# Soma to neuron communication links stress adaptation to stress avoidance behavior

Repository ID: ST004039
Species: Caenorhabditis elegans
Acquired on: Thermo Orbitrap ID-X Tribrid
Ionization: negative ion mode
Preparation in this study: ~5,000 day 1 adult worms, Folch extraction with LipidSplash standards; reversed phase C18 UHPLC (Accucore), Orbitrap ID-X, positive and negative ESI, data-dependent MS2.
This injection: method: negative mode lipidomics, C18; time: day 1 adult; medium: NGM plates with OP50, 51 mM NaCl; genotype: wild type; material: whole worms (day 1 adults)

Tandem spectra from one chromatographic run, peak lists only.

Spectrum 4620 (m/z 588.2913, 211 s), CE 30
```text
(281.249 1000)
(289.297 522)
(106.559 283)
(69.304 255)
(79.085 240)
(106.648 227)
```

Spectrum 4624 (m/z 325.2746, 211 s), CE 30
```text
(325.278 1000)
(281.212 138)
(72.064 108)
(238.749 100)
(307.892 99)
(61.885 88)
```

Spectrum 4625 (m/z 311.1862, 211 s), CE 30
```text
(311.260 1000)
(311.222 375)
(311.299 149)
```

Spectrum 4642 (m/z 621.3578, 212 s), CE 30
```text
(277.122 1000)
(146.083 271)
(301.220 193)
(130.034 157)
(200.036 156)
(282.804 153)
(97.058 141)
(145.050 128)
```

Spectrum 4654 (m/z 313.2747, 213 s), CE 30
```text
(313.278 1000)
(59.014 852)
(199.171 415)
(91.022 290)
(255.198 248)
(295.229 240)
(278.850 139)
```

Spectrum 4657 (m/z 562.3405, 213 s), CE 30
```text
(277.126 1000)
(269.249 869)
(302.221 771)
(301.218 598)
(388.234 536)
(212.860 520)
```

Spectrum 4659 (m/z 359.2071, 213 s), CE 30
```text
(59.014 1000)
(87.009 207)
(111.494 158)
(131.576 141)
(234.479 139)
(150.767 139)
(71.595 135)
(171.623 122)
```

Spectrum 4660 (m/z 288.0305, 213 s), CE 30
```text
(59.014 1000)
(203.974 133)
(227.973 107)
(185.964 54)
```

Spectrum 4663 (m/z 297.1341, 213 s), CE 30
```text
(253.254 1000)
(59.014 808)
(279.230 557)
(52.977 405)
```

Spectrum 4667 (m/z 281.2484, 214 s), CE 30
```text
(281.249 1000)
(237.187 5)
```

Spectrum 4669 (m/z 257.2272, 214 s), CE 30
```text
(87.009 1000)
(153.092 726)
(57.035 485)
(155.071 442)
(59.014 421)
(245.089 410)
(232.097 409)
(153.148 384)
```

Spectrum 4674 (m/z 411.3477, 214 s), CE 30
```text
(411.353 1000)
(59.014 208)
(393.344 70)
(87.943 69)
```

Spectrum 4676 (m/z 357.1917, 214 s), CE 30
```text
(357.187 1000)
(357.230 590)
(949.720 561)
(1440.385 534)
```

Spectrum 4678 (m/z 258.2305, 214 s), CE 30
```text
(87.009 1000)
(59.014 811)
(157.067 347)
(91.030 336)
(99.045 335)
```

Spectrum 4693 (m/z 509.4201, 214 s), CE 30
```text
(493.140 1000)
(425.078 534)
(494.139 406)
(61.988 171)
(117.115 138)
(419.760 125)
(316.022 122)
(154.021 116)
(85.951 106)
```

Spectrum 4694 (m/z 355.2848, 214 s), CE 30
```text
(355.282 1000)
(59.014 234)
(297.244 211)
(233.976 173)
(337.276 162)
(220.837 143)
(217.276 131)
```

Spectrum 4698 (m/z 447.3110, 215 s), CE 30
```text
(59.014 1000)
(53.285 406)
(189.475 378)
(414.525 360)
(108.442 350)
```

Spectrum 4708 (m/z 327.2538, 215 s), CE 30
```text
(327.250 1000)
(59.014 247)
(309.244 230)
(75.009 172)
(269.249 115)
(284.330 102)
(113.061 101)
(87.009 95)
```

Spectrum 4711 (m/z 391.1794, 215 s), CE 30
```text
(219.051 1000)
(59.014 163)
(391.182 145)
(87.009 45)
```

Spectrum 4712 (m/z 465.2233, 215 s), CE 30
```text
(269.249 1000)
(301.218 649)
(59.014 317)
(141.017 194)
(383.220 189)
(405.287 122)
(61.988 95)
(341.304 89)
(87.008 85)
(90.050 83)
```

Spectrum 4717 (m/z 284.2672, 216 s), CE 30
```text
(284.267 1000)
(59.014 121)
(87.009 93)
(116.900 74)
(234.801 74)
(92.083 68)
(83.098 64)
```

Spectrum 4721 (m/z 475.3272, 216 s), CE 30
```text
(59.014 1000)
(207.182 289)
(85.324 289)
(85.485 283)
(324.505 275)
(58.381 252)
```

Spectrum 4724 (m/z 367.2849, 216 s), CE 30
```text
(367.282 1000)
(112.926 268)
(71.998 256)
(53.950 233)
```

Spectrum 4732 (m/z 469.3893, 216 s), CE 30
```text
(469.394 1000)
(59.014 327)
(270.251 263)
(297.244 203)
(145.050 151)
(451.382 149)
```

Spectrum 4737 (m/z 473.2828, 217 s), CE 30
```text
(473.283 1000)
(59.014 89)
(87.009 27)
(100.915 19)
(164.878 17)
```

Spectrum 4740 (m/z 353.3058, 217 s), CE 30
```text
(152.863 1000)
(180.779 876)
(174.947 836)
```

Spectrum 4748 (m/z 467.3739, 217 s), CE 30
```text
(270.252 1000)
(269.249 357)
(467.375 104)
(196.038 103)
```

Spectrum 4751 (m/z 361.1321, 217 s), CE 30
```text
(361.134 1000)
(59.014 822)
(215.078 220)
(189.858 195)
```

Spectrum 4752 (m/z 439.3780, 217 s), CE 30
```text
(439.375 1000)
(395.295 367)
(59.014 317)
(301.218 239)
(381.339 161)
```

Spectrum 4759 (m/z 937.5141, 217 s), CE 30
```text
(301.217 1000)
(257.228 213)
(937.519 146)
(441.340 51)
(337.217 46)
```

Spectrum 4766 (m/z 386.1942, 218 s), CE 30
```text
(61.988 1000)
(236.886 138)
(201.941 128)
(96.903 118)
```

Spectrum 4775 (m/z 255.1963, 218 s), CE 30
```text
(255.233 1000)
(255.198 87)
(255.259 17)
(255.162 9)
```

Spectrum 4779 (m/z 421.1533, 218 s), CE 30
```text
(59.014 1000)
(361.135 858)
(360.407 490)
(54.958 465)
```

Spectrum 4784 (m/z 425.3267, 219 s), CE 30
```text
(59.014 1000)
(159.913 271)
(284.060 257)
```

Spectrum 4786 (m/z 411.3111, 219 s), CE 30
```text
(393.341 1000)
(59.014 999)
(87.009 861)
(282.286 646)
(350.156 616)
```

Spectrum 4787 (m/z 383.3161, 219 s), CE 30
```text
(301.217 1000)
(257.227 241)
(59.014 154)
(302.221 51)
(203.181 45)
```

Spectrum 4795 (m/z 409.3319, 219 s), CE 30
```text
(409.336 1000)
(66.389 114)
(60.591 107)
(59.265 92)
```

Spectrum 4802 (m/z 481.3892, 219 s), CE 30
```text
(301.219 1000)
(178.135 262)
(125.166 256)
(57.035 250)
```

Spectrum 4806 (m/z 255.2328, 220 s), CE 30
```text
(255.233 1000)
(255.198 86)
(255.259 19)
(255.161 9)
(255.124 8)
```

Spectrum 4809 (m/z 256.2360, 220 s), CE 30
```text
(256.236 1000)
(87.009 23)
```

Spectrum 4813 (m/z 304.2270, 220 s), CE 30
```text
(304.227 1000)
(59.014 888)
(131.118 567)
(170.042 449)
```

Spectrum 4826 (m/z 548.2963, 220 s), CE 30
```text
(269.249 1000)
(466.294 701)
(100.804 105)
(467.285 104)
(77.135 104)
(146.338 92)
(128.770 89)
```

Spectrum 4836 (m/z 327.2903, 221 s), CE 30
```text
(327.293 1000)
(59.014 233)
(309.246 227)
(88.889 90)
(221.150 90)
```

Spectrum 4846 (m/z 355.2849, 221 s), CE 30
```text
(59.014 1000)
(87.009 649)
(297.244 548)
(52.052 488)
```

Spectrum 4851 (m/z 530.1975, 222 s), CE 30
```text
(61.988 1000)
(59.014 854)
(301.218 613)
(162.121 448)
```

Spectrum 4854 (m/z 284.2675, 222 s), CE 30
```text
(284.267 1000)
(59.014 122)
(87.009 92)
(58.003 76)
(244.299 69)
```

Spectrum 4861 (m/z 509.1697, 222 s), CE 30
```text
(493.139 1000)
(425.073 320)
(491.414 209)
(293.071 133)
(97.066 130)
(59.073 120)
```

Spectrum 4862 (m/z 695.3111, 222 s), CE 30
```text
(495.825 1000)
(244.922 999)
(597.161 927)
(149.839 888)
```

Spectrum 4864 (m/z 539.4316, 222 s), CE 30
```text
(59.014 1000)
(61.988 427)
(284.111 396)
(68.898 368)
(306.022 357)
```

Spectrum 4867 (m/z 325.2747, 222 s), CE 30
```text
(325.277 1000)
(281.248 113)
(314.158 89)
(321.016 87)
(220.102 85)
(292.125 78)
```

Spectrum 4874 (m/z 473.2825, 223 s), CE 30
```text
(473.283 1000)
(59.014 107)
(137.062 26)
(56.979 23)
(53.998 22)
(87.068 21)
```

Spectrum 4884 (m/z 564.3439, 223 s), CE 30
```text
(564.345 1000)
(115.040 257)
(269.248 115)
(82.963 86)
(377.923 76)
```

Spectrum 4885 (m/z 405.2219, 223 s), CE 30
```text
(405.222 1000)
(59.014 188)
(283.247 55)
(282.245 38)
(218.945 37)
(163.812 35)
(64.959 35)
```

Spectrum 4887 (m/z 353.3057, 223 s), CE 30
```text
(353.310 1000)
(65.876 91)
(274.913 78)
(112.546 73)
```

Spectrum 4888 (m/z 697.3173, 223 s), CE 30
```text
(597.526 1000)
(93.668 892)
(79.320 765)
(106.041 717)
```

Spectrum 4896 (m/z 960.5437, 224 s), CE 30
```text
(281.249 1000)
(163.492 149)
(168.044 146)
(163.705 135)
```

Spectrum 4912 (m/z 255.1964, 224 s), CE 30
```text
(255.233 1000)
(255.199 61)
(255.163 7)
(255.123 6)
```

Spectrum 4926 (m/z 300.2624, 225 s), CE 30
```text
(300.264 1000)
(59.014 445)
(257.228 237)
(273.344 160)
```

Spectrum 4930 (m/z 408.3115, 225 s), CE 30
```text
(59.014 1000)
(61.988 157)
(384.190 143)
(89.018 135)
```

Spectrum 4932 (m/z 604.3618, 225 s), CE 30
```text
(143.072 1000)
(269.251 405)
(281.250 336)
(604.360 327)
(77.922 251)
```

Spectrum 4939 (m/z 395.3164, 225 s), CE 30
```text
(395.313 1000)
(58.565 225)
(90.668 212)
(90.370 209)
(68.594 206)
```

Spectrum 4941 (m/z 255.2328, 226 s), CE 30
```text
(255.233 1000)
(255.199 53)
(255.161 8)
(255.303 7)
(255.287 6)
```

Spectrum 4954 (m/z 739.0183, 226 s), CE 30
```text
(115.040 1000)
(462.685 605)
(194.539 545)
(80.262 538)
(446.634 506)
```

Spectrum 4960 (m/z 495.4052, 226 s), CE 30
```text
(495.406 1000)
(59.014 327)
(477.396 182)
(263.146 141)
(285.873 137)
(393.694 126)
(61.989 119)
```

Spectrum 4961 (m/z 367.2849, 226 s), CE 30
```text
(367.281 1000)
(323.298 319)
(239.904 290)
```

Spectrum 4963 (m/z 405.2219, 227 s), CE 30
```text
(61.988 1000)
(309.237 932)
(171.719 904)
(76.164 804)
(263.739 761)
(235.355 760)
```

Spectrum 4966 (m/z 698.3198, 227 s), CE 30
```text
(698.319 1000)
(117.068 183)
(334.312 174)
(94.765 173)
(81.866 163)
(147.344 163)
```

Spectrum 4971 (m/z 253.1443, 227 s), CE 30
```text
(209.154 1000)
```

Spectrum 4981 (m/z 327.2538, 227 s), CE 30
```text
(327.251 1000)
(59.014 289)
(309.244 260)
(182.825 142)
(195.975 132)
```

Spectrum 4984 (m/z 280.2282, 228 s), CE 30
```text
(280.228 1000)
(95.101 125)
(146.064 119)
(121.124 117)
```

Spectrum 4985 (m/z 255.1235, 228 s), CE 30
```text
(255.233 1000)
(255.199 51)
(255.163 7)
```

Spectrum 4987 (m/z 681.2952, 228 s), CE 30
```text
(109.004 1000)
(81.201 946)
(95.168 908)
(264.266 852)
```

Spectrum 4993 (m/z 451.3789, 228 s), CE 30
```text
(451.385 1000)
(283.266 146)
(59.014 119)
(264.200 87)
```

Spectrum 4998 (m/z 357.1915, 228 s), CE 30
```text
(59.014 1000)
(87.008 665)
(357.188 551)
(351.729 469)
(262.716 380)
```

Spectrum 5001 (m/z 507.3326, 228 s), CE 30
```text
(59.014 1000)
(463.405 187)
(87.009 166)
(71.924 155)
```

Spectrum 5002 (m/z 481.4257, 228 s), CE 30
```text
(59.014 1000)
(61.989 661)
(421.368 577)
```

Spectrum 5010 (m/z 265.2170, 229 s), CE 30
```text
(265.217 1000)
(155.045 11)
```

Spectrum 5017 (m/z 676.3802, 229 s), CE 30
```text
(141.017 1000)
(234.463 62)
(78.231 58)
(78.828 52)
```

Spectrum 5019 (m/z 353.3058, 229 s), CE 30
```text
(353.310 1000)
(75.009 195)
(59.014 104)
(72.998 82)
(71.893 73)
```

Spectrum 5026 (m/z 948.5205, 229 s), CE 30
```text
(301.217 1000)
(168.043 525)
(726.506 509)
(460.027 495)
(487.992 453)
(152.994 442)
(145.868 423)
```

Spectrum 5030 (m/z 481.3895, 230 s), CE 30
```text
(59.014 1000)
(463.382 793)
(87.980 516)
```

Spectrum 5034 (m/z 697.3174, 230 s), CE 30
```text
(120.022 1000)
(307.008 936)
(137.545 897)
```

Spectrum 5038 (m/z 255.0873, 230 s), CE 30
```text
(255.233 1000)
(255.200 51)
(255.161 10)
(255.123 6)
```

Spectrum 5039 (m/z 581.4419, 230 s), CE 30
```text
(283.265 1000)
(563.184 478)
(421.096 368)
(508.343 331)
(562.453 275)
(131.998 252)
(72.034 238)
(198.838 227)
(282.983 221)
```

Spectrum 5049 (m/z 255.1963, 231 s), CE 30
```text
(255.233 1000)
(255.199 51)
(255.162 8)
```

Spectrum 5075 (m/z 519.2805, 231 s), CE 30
```text
(295.264 1000)
(224.070 57)
(59.014 47)
```

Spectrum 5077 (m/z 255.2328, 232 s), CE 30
```text
(255.233 1000)
(255.200 48)
(255.287 7)
(255.162 7)
(255.303 6)
```

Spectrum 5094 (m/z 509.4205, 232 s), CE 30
```text
(509.421 1000)
(493.139 429)
(425.076 291)
(494.141 201)
(491.409 154)
(293.070 113)
(194.915 98)
(59.014 91)
(284.175 74)
```

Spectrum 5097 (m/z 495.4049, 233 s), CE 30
```text
(495.408 1000)
(59.014 378)
(61.988 187)
(146.898 153)
(240.063 151)
(66.950 145)
(87.008 137)
(164.098 124)
```

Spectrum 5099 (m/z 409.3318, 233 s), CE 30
```text
(409.329 1000)
(142.018 155)
(113.879 152)
(268.984 152)
(108.897 136)
```

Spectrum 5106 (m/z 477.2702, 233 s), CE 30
```text
(59.014 1000)
(113.061 299)
(88.760 218)
(252.387 211)
(140.646 203)
(61.988 200)
```

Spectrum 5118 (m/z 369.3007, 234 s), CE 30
```text
(369.298 1000)
(351.291 186)
(59.014 134)
(291.981 66)
(89.922 65)
```

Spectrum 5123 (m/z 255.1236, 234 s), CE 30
```text
(255.233 1000)
(255.200 45)
(255.161 10)
```

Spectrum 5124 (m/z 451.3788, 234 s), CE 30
```text
(451.384 1000)
(61.988 116)
(168.203 101)
(386.660 95)
(376.830 90)
```

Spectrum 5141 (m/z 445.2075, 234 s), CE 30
```text
(59.014 1000)
(143.072 360)
(177.912 243)
(347.258 233)
```

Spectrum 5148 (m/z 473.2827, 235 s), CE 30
```text
(473.283 1000)
(59.014 134)
(87.009 57)
(148.040 38)
```

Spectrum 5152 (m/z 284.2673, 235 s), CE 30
```text
(284.266 1000)
(59.014 95)
(72.905 69)
```

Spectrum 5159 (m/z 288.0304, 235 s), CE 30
```text
(59.014 1000)
(227.973 139)
(203.973 80)
```

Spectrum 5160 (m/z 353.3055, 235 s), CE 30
```text
(353.308 1000)
(83.465 99)
(73.792 93)
(134.922 93)
(340.196 89)
(79.778 89)
```

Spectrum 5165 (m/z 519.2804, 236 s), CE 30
```text
(295.264 1000)
(61.988 111)
(140.013 76)
(283.916 72)
(383.407 57)
(421.947 57)
```
